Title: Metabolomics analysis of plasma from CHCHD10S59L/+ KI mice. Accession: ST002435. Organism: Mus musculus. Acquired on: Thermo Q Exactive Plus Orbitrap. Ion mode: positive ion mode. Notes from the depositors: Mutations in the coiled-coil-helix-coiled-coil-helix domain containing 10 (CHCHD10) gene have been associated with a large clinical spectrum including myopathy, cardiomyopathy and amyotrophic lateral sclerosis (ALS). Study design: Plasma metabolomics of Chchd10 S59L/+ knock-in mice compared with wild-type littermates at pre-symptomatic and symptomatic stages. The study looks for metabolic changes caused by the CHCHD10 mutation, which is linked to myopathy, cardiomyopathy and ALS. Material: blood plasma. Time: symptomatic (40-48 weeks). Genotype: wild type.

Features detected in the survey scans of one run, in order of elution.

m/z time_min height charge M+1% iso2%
151.097 16.41 3.1e5 - - -
336.088 16.41 1.7e6 - - -
280.093 16.41 1.7e6 1 9 -
744.207 16.41 7.6e5 1 28 7
184.074 16.41 5.6e5 1 7 -
158.154 16.41 5.2e5 1 14 -
259.109 16.41 4.9e5 - - -
537.196 16.41 3.4e5 1 20 -
136.112 16.41 3.2e5 - - -
296.067 16.42 5.7e5 - - -
125.000 16.42 4.9e5 - - -
60.045 16.42 4.8e5 - - -
98.985 16.42 2.8e5 - - -
357.028 16.43 3.1e5 - - -
74.061 16.44 4.7e5 - - -
340.026 16.44 2.5e5 - - -
70.066 16.44 3.4e5 - - -
61.041 16.46 6.3e5 - - -
154.134 16.47 8.8e5 1 9 -
74.061 16.48 4.7e5 - - -
60.045 16.53 4.3e5 - - -
70.066 16.58 3.3e5 - - -
74.061 16.68 5.2e5 1 5 -
343.666 16.70 1.6e6 2 40 -
60.045 16.75 5.5e5 - - -
60.045 16.93 4.6e5 - - -
175.145 16.99 8.2e5 - - -
74.061 17.01 5.0e5 - - -
104.071 17.03 2.6e5 - - -
184.074 17.13 1.5e6 1 5 -
120.102 17.21 2.9e5 - - -
104.071 17.22 2.6e5 - - -
74.061 17.25 4.8e5 - - -
303.885 17.31 1.9e6 - - -
104.108 17.31 1.6e6 1 6 -
186.957 17.31 6.8e5 - - -
223.989 17.31 6.8e5 - - -
162.113 17.31 6.3e5 1 7 -
494.813 17.31 5.8e5 1 17 -
158.962 17.31 5.4e5 - - -
